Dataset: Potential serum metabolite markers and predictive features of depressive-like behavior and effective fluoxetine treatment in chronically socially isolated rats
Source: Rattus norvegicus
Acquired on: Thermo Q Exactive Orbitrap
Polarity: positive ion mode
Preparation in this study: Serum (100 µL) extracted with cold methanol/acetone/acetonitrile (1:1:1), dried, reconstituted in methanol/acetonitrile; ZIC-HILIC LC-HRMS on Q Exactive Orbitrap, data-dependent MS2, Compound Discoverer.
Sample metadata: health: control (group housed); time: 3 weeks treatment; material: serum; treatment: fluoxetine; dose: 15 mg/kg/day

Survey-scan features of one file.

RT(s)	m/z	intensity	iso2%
301	250.038	5.6e4	-
301	340.250	5.6e4	-
301	95.013	4.1e4	-
301	136.112	3.0e4	-
301	423.274	2.9e4	-
301	221.003	2.3e4	-
301	91.058	2.0e4	-
304	204.138	1.7e6	-
304	134.096	1.2e6	-
304	116.070	5.5e5	-
304	173.096	3.6e5	-
304	569.140	1.9e5	-
304	265.110	1.4e5	-
304	156.138	1.3e5	-
304	574.095	9.0e4	-
304	620.202	8.8e4	-
304	145.101	7.9e4	-
304	141.018	6.5e4	-
304	171.121	1.9e4	-
308	484.204	9.9e5	-
308	542.246	6.3e5	-
308	174.185	1.6e5	-
308	450.378	5.2e4	-
308	240.195	5.0e4	-
308	150.091	4.8e4	-
308	189.079	3.0e4	-
308	238.119	2.8e4	-
308	83.076	2.3e4	-
308	572.341	2.1e4	-
308	166.122	2.1e4	-
311	214.180	2.4e5	-
311	325.084	1.3e5	-
311	345.253	1.0e5	-
311	537.133	8.6e4	-
311	269.074	6.7e4	-
311	202.143	5.2e4	-
311	186.149	5.1e4	-
311	308.169	4.2e4	-
311	496.413	3.9e4	-
311	149.107	3.5e4	-
311	260.149	2.5e4	-
311	114.128	2.5e4	-
311	206.065	1.9e4	-
314	144.982	1.7e6	-
314	247.128	1.4e6	-
314	211.069	1.3e6	-
314	150.055	8.6e5	-
314	90.055	5.1e5	-
314	171.076	4.8e5	-
314	137.107	3.1e5	-
314	172.060	3.1e5	-
314	98.060	3.0e5	-
314	129.066	2.3e5	-
314	187.107	2.2e5	-
314	267.097	1.9e5	-
314	105.042	1.8e5	-
314	120.044	1.7e5	-
314	148.112	1.5e5	-
314	294.169	1.2e5	-
314	350.289	7.7e4	-
314	184.060	7.3e4	-
314	288.252	6.8e4	-
314	131.016	6.7e4	-
314	115.050	5.9e4	-
314	235.089	5.7e4	-
314	141.102	5.5e4	-
314	227.043	5.1e4	-
314	190.107	5.1e4	-
314	124.076	5.0e4	-
314	220.100	4.3e4	-
314	102.037	4.1e4	-
314	269.149	4.1e4	-
314	285.084	4.0e4	-
314	142.086	3.9e4	-
314	347.066	3.1e4	-
314	100.021	2.7e4	-
314	233.050	2.5e4	-
314	143.081	2.4e4	-
314	289.079	2.4e4	-
314	274.164	2.3e4	-
314	151.046	1.9e4	-
314	628.536	1.9e4	-
314	192.138	1.8e4	-
317	152.050	7.4e5	-
317	116.070	6.7e5	-
317	269.110	5.5e5	-
317	124.112	5.2e5	-
317	253.118	4.0e5	-
317	84.044	2.8e5	-
317	206.084	2.7e5	-
317	271.128	2.0e5	-
317	238.111	1.3e5	-
317	138.091	1.3e5	-
317	560.430	8.4e4	-
317	188.128	7.9e4	-
317	170.081	7.1e4	-
317	169.097	7.1e4	-
317	210.091	6.9e4	-
317	384.346	5.9e4	-
317	147.076	5.4e4	-
